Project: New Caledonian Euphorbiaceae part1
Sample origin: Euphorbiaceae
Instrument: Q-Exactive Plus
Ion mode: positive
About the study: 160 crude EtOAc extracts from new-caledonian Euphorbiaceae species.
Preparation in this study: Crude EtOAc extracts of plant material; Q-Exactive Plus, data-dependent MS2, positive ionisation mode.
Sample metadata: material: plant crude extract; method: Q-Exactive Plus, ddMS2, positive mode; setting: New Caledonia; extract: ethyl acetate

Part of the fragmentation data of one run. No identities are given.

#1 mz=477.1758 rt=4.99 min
| m/z | rel. int. |
|---|---|
| 222.088 | 100 |
| 207.065 | 75 |
| 239.091 | 20 |
| 163.039 | 19 |
| 197.081 | 17 |
| 254.114 | 15 |
| 223.093 | 12 |
| 253.107 | 9 |
| 403.102 | 9 |
| 182.057 | 8 |
| 179.070 | 7 |
| 210.088 | 7 |
| 208.070 | 7 |
| 195.065 | 7 |

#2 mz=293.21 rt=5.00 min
| m/z | rel. int. |
|---|---|
| 151.112 | 100 |
| 95.050 | 47 |
| 293.211 | 30 |
| 95.086 | 29 |
| 71.086 | 28 |
| 81.070 | 24 |
| 67.055 | 21 |
| 163.112 | 20 |
| 93.070 | 20 |
| 149.096 | 19 |
| 107.086 | 18 |
| 137.096 | 18 |
| 99.081 | 17 |
| 109.101 | 15 |

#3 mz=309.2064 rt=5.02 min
| m/z | rel. int. |
|---|---|
| 71.086 | 100 |
| 99.081 | 91 |
| 85.065 | 80 |
| 57.071 | 77 |
| 291.196 | 75 |
| 95.086 | 67 |
| 179.107 | 66 |
| 193.122 | 61 |
| 109.102 | 57 |
| 107.086 | 57 |
| 67.055 | 56 |
| 81.070 | 56 |
| 93.070 | 53 |
| 151.111 | 53 |

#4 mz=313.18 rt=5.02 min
| m/z | rel. int. |
|---|---|
| 267.174 | 100 |
| 197.096 | 61 |
| 213.127 | 52 |
| 173.096 | 27 |
| 95.086 | 27 |
| 211.112 | 14 |
| 217.086 | 13 |
| 171.080 | 12 |
| 268.178 | 12 |
| 185.096 | 12 |
| 201.128 | 10 |
| 199.112 | 9 |
| 198.101 | 8 |
| 189.091 | 7 |

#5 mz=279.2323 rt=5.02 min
| m/z | rel. int. |
|---|---|
| 57.071 | 100 |
| 81.070 | 40 |
| 95.086 | 36 |
| 67.055 | 34 |
| 127.112 | 29 |
| 109.101 | 28 |
| 93.070 | 14 |
| 135.117 | 13 |
| 107.086 | 12 |
| 121.101 | 12 |
| 69.070 | 11 |
| 83.086 | 9 |
| 79.055 | 8 |
| 71.086 | 7 |

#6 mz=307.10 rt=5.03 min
| m/z | rel. int. |
|---|---|
| 279.102 | 100 |
| 307.096 | 88 |
| 280.105 | 13 |
| 264.077 | 6 |
| 95.086 | 2 |
| 81.070 | 2 |

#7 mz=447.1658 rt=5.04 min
| m/z | rel. int. |
|---|---|
| 237.076 | 100 |
| 57.034 | 54 |
| 389.123 | 50 |
| 223.060 | 49 |
| 399.107 | 32 |
| 211.060 | 25 |
| 351.085 | 25 |
| 359.112 | 20 |
| 197.081 | 19 |
| 375.106 | 18 |
| 376.115 | 18 |
| 361.091 | 17 |
| 206.094 | 16 |
| 360.119 | 15 |

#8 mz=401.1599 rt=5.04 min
| m/z | rel. int. |
|---|---|
| 153.054 | 100 |
| 175.075 | 82 |
| 331.081 | 49 |
| 197.081 | 34 |
| 313.107 | 32 |
| 167.070 | 22 |
| 345.096 | 19 |
| 223.096 | 16 |
| 191.070 | 16 |
| 329.101 | 15 |
| 217.086 | 13 |
| 203.070 | 13 |
| 370.142 | 13 |
| 309.112 | 12 |

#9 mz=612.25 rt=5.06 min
| m/z | rel. int. |
|---|---|
| 153.055 | 100 |
| 237.112 | 37 |
| 177.091 | 36 |
| 205.086 | 25 |
| 183.065 | 22 |
| 197.081 | 20 |
| 177.055 | 19 |
| 222.087 | 17 |
| 173.060 | 17 |
| 167.070 | 16 |
| 224.104 | 16 |
| 221.081 | 14 |
| 209.081 | 13 |
| 207.065 | 13 |

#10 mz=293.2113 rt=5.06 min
| m/z | rel. int. |
|---|---|
| 151.112 | 100 |
| 95.049 | 90 |
| 95.086 | 59 |
| 293.211 | 51 |
| 67.055 | 50 |
| 81.070 | 48 |
| 93.070 | 42 |
| 71.086 | 40 |
| 55.055 | 34 |
| 107.086 | 33 |
| 109.101 | 32 |
| 79.055 | 31 |
| 163.111 | 30 |
| 149.096 | 30 |

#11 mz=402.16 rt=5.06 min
| m/z | rel. int. |
|---|---|
| 175.075 | 100 |
| 153.055 | 93 |
| 331.081 | 48 |
| 313.107 | 38 |
| 197.081 | 31 |
| 167.070 | 29 |
| 223.096 | 24 |
| 203.070 | 23 |
| 221.080 | 23 |
| 345.097 | 20 |
| 176.079 | 20 |
| 191.070 | 20 |
| 179.070 | 19 |
| 332.085 | 17 |

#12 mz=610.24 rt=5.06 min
| m/z | rel. int. |
|---|---|
| 153.054 | 100 |
| 221.081 | 85 |
| 237.112 | 56 |
| 177.091 | 49 |
| 205.086 | 33 |
| 173.060 | 28 |
| 373.128 | 27 |
| 197.081 | 23 |
| 183.065 | 20 |
| 207.065 | 19 |
| 222.087 | 18 |
| 167.070 | 18 |
| 177.055 | 18 |
| 145.065 | 15 |

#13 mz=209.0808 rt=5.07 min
| m/z | rel. int. |
|---|---|
| 149.060 | 100 |
| 177.054 | 60 |
| 121.065 | 22 |
| 209.081 | 9 |
| 150.063 | 7 |
| 178.059 | 6 |
| 181.086 | 4 |
| 167.070 | 4 |
| 117.960 | 4 |
| 106.042 | 4 |
| 168.078 | 3 |
| 163.039 | 3 |
| 93.070 | 3 |
| 91.055 | 3 |

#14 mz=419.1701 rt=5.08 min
| m/z | rel. int. |
|---|---|
| 177.055 | 100 |
| 149.060 | 66 |
| 170.057 | 44 |
| 209.081 | 37 |
| 183.065 | 25 |
| 195.065 | 16 |
| 207.065 | 15 |
| 167.070 | 13 |
| 121.065 | 12 |
| 210.088 | 12 |
| 211.096 | 12 |
| 163.039 | 12 |
| 197.081 | 8 |
| 178.058 | 8 |

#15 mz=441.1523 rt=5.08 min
| m/z | rel. int. |
|---|---|
| 232.070 | 100 |
| 231.063 | 62 |
| 217.047 | 21 |
| 63.916 | 17 |
| 233.075 | 8 |

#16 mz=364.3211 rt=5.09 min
| m/z | rel. int. |
|---|---|
| 91.055 | 100 |
| 256.263 | 56 |
| 272.258 | 35 |
| 364.321 | 31 |
| 242.248 | 13 |
| 88.076 | 7 |
| 257.266 | 6 |
| 118.086 | 5 |
| 102.092 | 5 |
| 273.261 | 4 |
| 92.058 | 4 |
| 254.247 | 3 |
| 86.060 | 3 |
| 71.086 | 2 |

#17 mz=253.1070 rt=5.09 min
| m/z | rel. int. |
|---|---|
| 193.086 | 100 |
| 133.065 | 92 |
| 207.065 | 84 |
| 210.088 | 76 |
| 195.065 | 74 |
| 222.088 | 68 |
| 178.062 | 58 |
| 221.080 | 46 |
| 179.070 | 39 |
| 223.060 | 34 |
| 206.057 | 34 |
| 194.093 | 31 |
| 161.060 | 26 |
| 163.039 | 25 |

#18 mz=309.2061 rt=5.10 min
| m/z | rel. int. |
|---|---|
| 71.086 | 100 |
| 193.122 | 87 |
| 99.081 | 85 |
| 81.070 | 79 |
| 179.107 | 69 |
| 245.191 | 59 |
| 95.086 | 56 |
| 151.112 | 54 |
| 69.070 | 54 |
| 93.070 | 51 |
| 67.055 | 48 |
| 291.194 | 47 |
| 107.086 | 46 |
| 309.205 | 44 |

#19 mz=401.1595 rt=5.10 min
| m/z | rel. int. |
|---|---|
| 153.054 | 100 |
| 175.075 | 51 |
| 331.080 | 26 |
| 313.106 | 22 |
| 197.080 | 21 |
| 167.070 | 19 |
| 345.097 | 14 |
| 223.095 | 14 |
| 341.137 | 11 |
| 370.141 | 11 |
| 235.096 | 10 |
| 137.060 | 10 |
| 309.112 | 10 |
| 217.086 | 10 |

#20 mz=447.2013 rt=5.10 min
| m/z | rel. int. |
|---|---|
| 211.096 | 100 |
| 231.101 | 98 |
| 197.081 | 96 |
| 263.127 | 46 |
| 203.106 | 42 |
| 232.108 | 40 |
| 196.073 | 39 |
| 192.078 | 29 |
| 248.104 | 22 |
| 235.096 | 18 |
| 182.057 | 18 |
| 262.120 | 18 |
| 151.075 | 14 |
| 188.083 | 13 |

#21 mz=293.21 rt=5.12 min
| m/z | rel. int. |
|---|---|
| 151.112 | 100 |
| 71.086 | 50 |
| 95.049 | 50 |
| 81.070 | 49 |
| 95.086 | 46 |
| 275.201 | 38 |
| 99.081 | 36 |
| 67.055 | 35 |
| 133.101 | 34 |
| 93.070 | 33 |
| 69.070 | 32 |
| 293.211 | 30 |
| 105.070 | 29 |
| 109.101 | 29 |

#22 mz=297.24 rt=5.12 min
| m/z | rel. int. |
|---|---|
| 81.070 | 100 |
| 95.086 | 96 |
| 67.055 | 73 |
| 71.086 | 58 |
| 121.101 | 57 |
| 69.070 | 50 |
| 83.086 | 47 |
| 57.071 | 42 |
| 93.070 | 40 |
| 109.101 | 40 |
| 107.086 | 37 |
| 55.055 | 31 |
| 135.117 | 28 |
| 79.055 | 26 |

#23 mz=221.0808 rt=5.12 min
| m/z | rel. int. |
|---|---|
| 221.081 | 100 |
| 188.047 | 54 |
| 133.065 | 24 |
| 206.057 | 21 |
| 178.062 | 20 |
| 193.086 | 18 |
| 207.064 | 14 |
| 177.054 | 14 |
| 163.039 | 10 |
| 191.034 | 9 |
| 160.052 | 6 |
| 161.059 | 6 |
| 189.051 | 5 |
| 162.068 | 5 |

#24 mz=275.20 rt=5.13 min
| m/z | rel. int. |
|---|---|
| 275.200 | 100 |
| 133.101 | 55 |
| 147.117 | 49 |
| 105.070 | 42 |
| 119.086 | 37 |
| 81.070 | 36 |
| 93.070 | 33 |
| 107.086 | 30 |
| 95.086 | 30 |
| 145.101 | 29 |
| 131.086 | 29 |
| 109.065 | 26 |
| 91.055 | 24 |
| 67.055 | 23 |

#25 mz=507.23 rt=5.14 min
| m/z | rel. int. |
|---|---|
| 293.117 | 100 |
| 419.134 | 90 |
| 265.123 | 71 |
| 429.155 | 48 |
| 238.083 | 43 |
| 221.081 | 43 |
| 191.070 | 40 |
| 222.088 | 39 |
| 212.068 | 37 |
| 387.108 | 35 |
| 207.065 | 32 |
| 227.090 | 30 |
| 223.060 | 30 |
| 388.115 | 29 |

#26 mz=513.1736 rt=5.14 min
| m/z | rel. int. |
|---|---|
| 222.089 | 100 |
| 231.063 | 23 |
| 207.065 | 19 |
| 191.070 | 10 |
| 221.081 | 10 |
| 223.093 | 10 |
| 245.078 | 9 |
| 304.092 | 8 |
| 289.068 | 6 |
| 64.924 | 3 |
| 232.067 | 3 |
| 179.070 | 2 |

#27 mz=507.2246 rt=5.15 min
| m/z | rel. int. |
|---|---|
| 419.133 | 100 |
| 191.070 | 88 |
| 221.081 | 86 |
| 293.117 | 67 |
| 222.088 | 59 |
| 209.081 | 50 |
| 429.156 | 49 |
| 238.083 | 48 |
| 420.137 | 47 |
| 227.091 | 46 |
| 387.106 | 42 |
| 212.067 | 42 |
| 192.078 | 41 |
| 223.061 | 39 |

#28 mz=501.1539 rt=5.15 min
| m/z | rel. int. |
|---|---|
| 501.154 | 100 |
| 426.109 | 30 |
| 459.143 | 21 |
| 458.135 | 13 |
| 425.101 | 11 |
| 427.114 | 11 |
| 486.130 | 10 |
| 397.106 | 8 |
| 444.119 | 7 |
| 443.111 | 7 |
| 460.147 | 5 |
| 398.113 | 4 |
| 430.141 | 3 |
| 485.122 | 3 |

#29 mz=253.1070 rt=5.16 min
| m/z | rel. int. |
|---|---|
| 193.086 | 100 |
| 133.065 | 85 |
| 195.065 | 80 |
| 210.089 | 77 |
| 178.062 | 66 |
| 207.065 | 62 |
| 194.093 | 50 |
| 179.070 | 49 |
| 222.088 | 47 |
| 223.060 | 45 |
| 221.081 | 38 |
| 206.058 | 35 |
| 167.070 | 31 |
| 163.039 | 30 |

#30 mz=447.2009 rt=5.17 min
| m/z | rel. int. |
|---|---|
| 227.091 | 100 |
| 233.117 | 86 |
| 207.101 | 72 |
| 212.067 | 69 |
| 191.070 | 62 |
| 167.070 | 43 |
| 163.075 | 43 |
| 221.081 | 35 |
| 177.091 | 31 |
| 193.086 | 29 |
| 201.091 | 28 |
| 133.064 | 22 |
| 147.080 | 19 |
| 175.075 | 16 |
